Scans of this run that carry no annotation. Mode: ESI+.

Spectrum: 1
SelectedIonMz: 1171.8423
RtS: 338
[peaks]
[782.565,98]|[781.563,188]|
[393.291,42]|[392.287,237]|
[391.284,999]|[375.290,43]|
[374.281,41]|[373.272,182]|
[357.277,49]|[355.264,43]

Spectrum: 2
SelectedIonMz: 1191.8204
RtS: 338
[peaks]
[806.563,74]|[805.558,293]|
[804.548,446]|[803.546,999]|
[801.541,51]|[801.036,62]|
[800.533,72]|[415.281,67]|
[414.268,72]|[413.265,399]

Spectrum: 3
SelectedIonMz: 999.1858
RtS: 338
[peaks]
[803.539,389]|[802.043,398]|
[801.039,590]|[800.534,638]|
[608.909,579]|[608.403,773]|
[606.403,604]|[605.899,800]|
[605.395,999]|[413.267,766]

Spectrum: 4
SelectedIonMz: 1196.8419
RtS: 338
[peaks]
[806.564,23]|[805.555,104]|
[804.546,202]|[803.543,356]|
[431.276,43]|[416.283,22]|
[415.279,142]|[414.269,274]|
[413.266,999]

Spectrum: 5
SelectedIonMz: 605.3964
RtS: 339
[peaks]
[605.397,602]|[411.261,131]|
[410.759,556]|[410.257,999]|
[401.754,217]|[401.252,422]|
[392.247,103]|[374.278,89]|
[373.275,211]|[355.263,188]

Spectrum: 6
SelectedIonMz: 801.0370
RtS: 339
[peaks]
[606.902,23]|[606.399,66]|
[605.898,145]|[605.396,198]|
[431.277,31]|[414.269,196]|
[413.266,999]|[408.310,30]|
[392.287,31]|[391.284,107]

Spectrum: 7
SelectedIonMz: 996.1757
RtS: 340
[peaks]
[825.533,45]|[705.411,41]|
[607.399,37]|[606.898,90]|
[606.399,351]|[605.898,798]|
[605.396,999]|[603.284,25]|
[392.289,31]|[391.283,80]

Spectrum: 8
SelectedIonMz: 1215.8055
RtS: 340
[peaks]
[1211.793,48]|[827.529,159]|
[826.530,498]|[825.526,999]|
[823.507,46]|[822.517,63]|
[821.518,153]|[820.515,184]|
[819.507,128]|[435.247,101]

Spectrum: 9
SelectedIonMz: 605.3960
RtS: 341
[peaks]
[605.395,763]|[411.259,168]|
[410.759,477]|[410.257,999]|
[402.251,88]|[401.753,238]|
[401.253,474]|[392.247,90]|
[373.274,320]|[355.261,242]

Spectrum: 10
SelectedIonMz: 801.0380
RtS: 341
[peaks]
[606.399,48]|[605.898,98]|
[605.396,137]|[431.276,32]|
[415.273,22]|[414.269,188]|
[413.266,999]|[408.310,31]|
[392.288,30]|[391.283,112]

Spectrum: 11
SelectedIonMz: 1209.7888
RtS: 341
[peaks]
[1209.791,198]|[838.535,32]|
[837.518,62]|[826.531,65]|
[825.527,290]|[822.513,46]|
[821.510,188]|[820.509,491]|
[819.510,999]|[413.261,29]

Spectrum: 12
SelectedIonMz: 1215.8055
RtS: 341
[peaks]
[1211.808,67]|[827.540,181]|
[826.531,427]|[825.529,999]|
[821.513,129]|[820.511,208]|
[819.511,151]|[435.252,90]|
[413.261,69]|[391.283,59]

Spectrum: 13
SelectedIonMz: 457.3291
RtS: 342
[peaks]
[457.330,165]|[447.243,33]|
[437.242,46]|[432.278,26]|
[431.279,32]|[429.230,44]|
[415.271,91]|[414.268,382]|
[413.265,999]

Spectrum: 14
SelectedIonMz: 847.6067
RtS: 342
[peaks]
[458.333,192]|[457.329,427]|
[455.261,76]|[437.248,46]|
[431.277,45]|[414.269,281]|
[413.265,999]|[411.249,51]|
[391.280,47]|[373.273,66]

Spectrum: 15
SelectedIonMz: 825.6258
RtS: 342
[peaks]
[605.894,146]|[605.401,269]|
[436.253,158]|[435.246,571]|
[392.286,214]|[391.284,898]|
[374.277,284]|[373.274,999]|
[355.262,438]|[309.257,215]

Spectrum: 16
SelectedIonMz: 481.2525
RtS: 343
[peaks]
[466.255,52]|[437.259,52]|
[436.250,273]|[435.246,999]|
[433.228,342]|[429.233,105]|
[428.219,59]|[417.240,78]|
[411.215,56]|[121.099,87]

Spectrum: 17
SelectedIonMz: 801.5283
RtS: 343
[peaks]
[431.271,20]|[414.268,110]|
[413.265,460]|[412.253,259]|
[411.250,999]

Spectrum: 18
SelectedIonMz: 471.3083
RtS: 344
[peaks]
[471.308,999]|[463.237,91]|
[446.229,267]|[445.227,846]|
[434.232,61]|[433.225,134]|
[429.228,80]|[428.226,61]|
[427.213,363]|[411.252,97]

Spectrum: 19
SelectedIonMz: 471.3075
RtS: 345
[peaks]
[471.308,999]|[463.236,52]|
[446.228,115]|[445.227,473]|
[436.224,36]|[433.230,50]|
[429.223,46]|[428.218,83]|
[427.215,275]|[411.247,38]

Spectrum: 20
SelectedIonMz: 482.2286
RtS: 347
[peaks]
[482.227,292]|[468.212,243]|
[467.204,999]|[445.221,124]|
[435.248,134]|[422.212,116]|
[409.195,146]|[408.191,338]|
[343.128,343]|[299.139,477]

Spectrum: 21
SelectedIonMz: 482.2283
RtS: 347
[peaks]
[482.229,951]|[468.206,283]|
[467.204,999]|[435.249,180]|
[433.232,313]|[423.216,140]|
[408.185,278]|[394.174,130]|
[343.129,193]|[299.139,302]

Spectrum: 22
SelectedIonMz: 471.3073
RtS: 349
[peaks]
[471.308,999]|[469.292,783]|
[463.235,78]|[447.236,132]|
[446.226,203]|[445.224,487]|
[428.221,71]|[427.215,283]|
[411.245,83]|[189.161,84]

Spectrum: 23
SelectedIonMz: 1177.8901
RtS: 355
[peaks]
[787.603,29]|[786.599,104]|
[785.593,207]|[749.576,41]|
[393.302,76]|[376.293,88]|
[375.289,339]|[359.285,37]|
[358.281,276]|[357.278,999]

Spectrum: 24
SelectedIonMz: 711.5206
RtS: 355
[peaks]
[359.286,45]|[358.283,225]|
[357.278,999]|[339.266,44]|
[320.232,29]|[319.226,166]|
[275.200,24]|[273.222,30]|
[215.180,24]|[195.137,29]

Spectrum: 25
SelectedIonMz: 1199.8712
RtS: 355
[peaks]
[809.589,46]|[808.579,147]|
[807.577,287]|[611.432,25]|
[434.298,71]|[433.293,201]|
[417.286,44]|[416.284,215]|
[415.281,999]|[357.278,55]

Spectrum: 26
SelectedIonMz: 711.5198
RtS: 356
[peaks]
[449.255,40]|[359.284,47]|
[358.282,274]|[357.278,999]|
[339.267,54]|[321.246,37]|
[320.231,54]|[319.225,191]|
[221.154,62]|[195.138,56]

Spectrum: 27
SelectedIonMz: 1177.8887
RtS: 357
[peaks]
[786.596,149]|[785.591,303]|
[768.596,66]|[767.591,98]|
[749.565,60]|[393.298,90]|
[376.293,173]|[375.288,452]|
[358.281,441]|[357.280,999]

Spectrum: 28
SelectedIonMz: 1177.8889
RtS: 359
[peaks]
[787.600,151]|[786.597,516]|
[785.593,999]|[768.585,48]|
[767.583,98]|[393.300,64]|
[376.292,91]|[375.289,339]|
[358.282,169]|[357.278,643]

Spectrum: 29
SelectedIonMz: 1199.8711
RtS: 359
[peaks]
[810.587,24]|[809.582,142]|
[808.578,507]|[807.575,999]|
[608.922,28]|[608.419,35]|
[433.292,88]|[416.285,159]|
[415.281,628]|[413.265,22]

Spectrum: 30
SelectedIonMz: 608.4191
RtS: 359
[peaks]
[608.421,115]|[449.257,89]|
[431.246,44]|[421.277,54]|
[412.775,61]|[412.272,79]|
[411.265,48]|[403.268,48]|
[358.281,243]|[357.278,999]

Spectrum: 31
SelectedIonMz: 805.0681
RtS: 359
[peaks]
[609.423,98]|[608.921,213]|
[608.419,297]|[607.411,36]|
[433.292,149]|[416.285,203]|
[415.282,999]|[414.269,68]|
[413.266,260]|[357.278,59]

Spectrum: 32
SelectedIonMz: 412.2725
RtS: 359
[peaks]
[358.280,257]|[357.278,999]|
[355.262,56]|[275.201,58]|
[261.183,49]|[247.169,66]|
[221.151,67]|[215.180,58]|
[195.136,48]|[135.115,52]

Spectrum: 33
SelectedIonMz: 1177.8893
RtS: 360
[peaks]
[787.600,144]|[786.597,508]|
[785.593,999]|[783.576,91]|
[767.583,107]|[393.300,80]|
[376.292,106]|[375.289,429]|
[358.281,241]|[357.278,928]

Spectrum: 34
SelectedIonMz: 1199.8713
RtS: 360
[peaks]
[809.581,150]|[808.579,511]|
[807.574,999]|[806.563,70]|
[805.558,131]|[433.291,104]|
[416.284,175]|[415.281,699]|
[414.269,121]|[413.265,432]

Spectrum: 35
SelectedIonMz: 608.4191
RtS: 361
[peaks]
[608.423,65]|[447.240,193]|
[411.766,125]|[411.264,305]|
[410.759,264]|[410.257,391]|
[402.258,100]|[358.281,281]|
[357.278,999]|[355.262,107]

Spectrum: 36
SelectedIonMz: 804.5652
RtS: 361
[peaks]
[608.920,48]|[608.418,82]|
[607.913,57]|[607.412,74]|
[433.291,45]|[416.284,58]|
[415.280,342]|[414.269,253]|
[413.265,999]|[357.277,43]

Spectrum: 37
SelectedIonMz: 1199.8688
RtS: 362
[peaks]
[809.580,149]|[808.578,518]|
[807.575,999]|[806.559,100]|
[805.558,199]|[433.290,125]|
[416.284,160]|[415.281,669]|
[414.268,237]|[413.265,835]

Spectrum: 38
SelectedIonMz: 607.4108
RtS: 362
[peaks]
[447.241,199]|[411.766,121]|
[411.263,343]|[410.758,232]|
[410.256,407]|[402.258,133]|
[373.273,110]|[358.280,318]|
[357.278,999]|[355.262,211]

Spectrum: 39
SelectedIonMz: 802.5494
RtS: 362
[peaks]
[608.919,38]|[608.418,59]|
[607.913,44]|[607.411,65]|
[433.292,30]|[415.280,205]|
[414.268,214]|[413.265,999]|
[408.308,60]|[357.279,46]

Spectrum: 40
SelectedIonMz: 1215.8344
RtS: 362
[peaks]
[829.555,123]|[827.538,306]|
[826.538,96]|[825.536,170]|
[824.546,480]|[823.538,999]|
[822.526,486]|[821.526,903]|
[820.509,110]|[819.515,106]

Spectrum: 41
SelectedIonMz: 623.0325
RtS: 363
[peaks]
[623.031,999]|[558.014,196]|
[541.009,79]|[540.005,949]|
[477.990,258]|[475.992,168]|
[455.988,173]|[415.974,106]|
[413.978,69]|[393.970,164]

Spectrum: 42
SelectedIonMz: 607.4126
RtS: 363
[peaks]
[447.243,310]|[412.267,142]|
[411.264,426]|[410.758,357]|
[410.256,630]|[402.763,141]|
[402.256,124]|[358.279,231]|
[357.279,999]|[355.263,273]

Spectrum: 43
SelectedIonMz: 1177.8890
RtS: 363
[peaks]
[787.599,161]|[786.600,336]|
[785.592,729]|[784.585,221]|
[783.576,171]|[376.286,174]|
[375.291,437]|[358.280,333]|
[357.277,999]|[339.267,167]

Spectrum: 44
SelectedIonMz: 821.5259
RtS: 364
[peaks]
[821.521,999]|[819.511,575]|
[467.264,92]|[465.250,88]|
[448.239,211]|[447.241,574]|
[435.252,169]|[431.239,111]|
[429.239,282]|[413.258,114]

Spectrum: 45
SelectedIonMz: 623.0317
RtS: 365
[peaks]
[623.032,999]|[558.018,171]|
[541.008,119]|[540.008,837]|
[477.987,255]|[475.991,112]|
[455.991,113]|[415.971,69]|
[413.970,113]|[393.972,131]

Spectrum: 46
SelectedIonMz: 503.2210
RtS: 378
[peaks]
[501.333,73]|[485.213,108]|
[383.186,391]|[382.183,999]|
[367.157,77]|[364.170,104]|
[314.125,76]|[309.117,51]|
[308.111,71]|[264.107,49]

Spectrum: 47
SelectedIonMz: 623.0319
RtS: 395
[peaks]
[623.032,999]|[558.015,318]|
[541.007,123]|[540.007,839]|
[477.989,339]|[475.993,164]|
[455.983,183]|[415.973,119]|
[413.977,128]|[393.969,205]

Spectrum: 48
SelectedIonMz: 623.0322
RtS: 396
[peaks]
[623.031,999]|[558.017,321]|
[541.009,131]|[540.006,913]|
[477.988,326]|[475.992,163]|
[455.986,174]|[415.972,107]|
[413.976,100]|[393.974,182]

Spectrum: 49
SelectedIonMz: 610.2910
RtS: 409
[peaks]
[488.215,126]|[373.274,85]|
[356.264,134]|[355.261,685]|
[326.153,121]|[325.151,999]|
[323.134,74]|[313.152,855]|
[301.152,232]|[202.081,126]

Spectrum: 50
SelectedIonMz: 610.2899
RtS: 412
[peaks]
[608.367,107]|[607.871,236]|
[607.362,213]|[488.215,141]|
[326.155,140]|[325.151,999]|
[314.153,156]|[313.151,919]|
[301.154,75]|[202.085,261]

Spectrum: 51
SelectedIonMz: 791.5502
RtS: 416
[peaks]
[791.552,866]|[721.816,45]|
[452.277,372]|[451.270,999]|
[434.261,192]|[433.263,379]|
[416.256,77]|[415.251,219]|
[397.244,57]|[213.120,35]

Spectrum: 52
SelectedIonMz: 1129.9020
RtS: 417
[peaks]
[1053.468,51]|[753.613,64]|
[735.592,62]|[699.581,59]|
[424.286,50]|[360.292,213]|
[359.386,52]|[359.295,999]|
[341.285,132]|[209.151,50]

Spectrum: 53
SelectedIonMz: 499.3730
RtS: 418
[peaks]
[499.377,474]|[469.366,72]|
[452.278,189]|[451.273,999]|
[434.266,142]|[433.260,827]|
[416.252,132]|[415.251,462]|
[398.242,128]|[397.243,266]

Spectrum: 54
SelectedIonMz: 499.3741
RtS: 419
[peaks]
[499.371,299]|[469.360,231]|
[452.278,292]|[451.270,999]|
[434.265,115]|[433.261,868]|
[416.261,72]|[415.251,575]|
[397.244,289]|[124.038,363]

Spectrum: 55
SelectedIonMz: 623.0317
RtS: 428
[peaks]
[623.033,305]|[558.014,85]|
[541.005,33]|[540.004,269]|
[477.988,84]|[475.992,35]|
[455.985,36]|[393.967,33]|
[324.259,178]|[323.255,999]

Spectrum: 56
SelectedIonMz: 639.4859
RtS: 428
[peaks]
[639.488,191]|[376.245,114]|
[375.241,433]|[359.233,31]|
[358.234,236]|[357.231,999]|
[340.224,140]|[339.220,705]|
[322.212,28]|[321.209,140]

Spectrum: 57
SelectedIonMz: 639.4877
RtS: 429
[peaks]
[639.487,262]|[376.244,79]|
[375.241,450]|[359.237,27]|
[358.234,211]|[357.230,999]|
[340.223,127]|[339.221,688]|
[321.210,116]

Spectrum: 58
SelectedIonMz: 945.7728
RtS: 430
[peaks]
[645.504,38]|[644.485,29]|
[643.482,63]|[642.496,45]|
[641.493,165]|[640.491,137]|
[639.488,55]|[347.242,21]|
[346.240,186]|[345.237,999]

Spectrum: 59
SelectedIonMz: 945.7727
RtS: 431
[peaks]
[645.494,46]|[644.483,28]|
[643.481,76]|[642.493,54]|
[641.493,225]|[640.491,199]|
[639.486,51]|[347.243,25]|
[346.241,181]|[345.237,999]

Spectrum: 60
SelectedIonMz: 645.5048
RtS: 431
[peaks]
[361.224,53]|[359.238,22]|
[347.271,104]|[346.271,339]|
[346.240,232]|[345.237,999]|
[343.215,35]

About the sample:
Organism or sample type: Homo sapiens
Mass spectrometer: maXis
Preparation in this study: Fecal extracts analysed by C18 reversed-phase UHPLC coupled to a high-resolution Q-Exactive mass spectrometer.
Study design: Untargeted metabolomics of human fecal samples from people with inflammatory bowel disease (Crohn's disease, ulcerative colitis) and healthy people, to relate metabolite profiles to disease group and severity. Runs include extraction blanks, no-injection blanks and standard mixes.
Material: feces
Clinical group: ulcerative colitis
Dataset: IBD Severity Part 2 Human Samples
Keywords: Human, IBD, Fecal, Serum
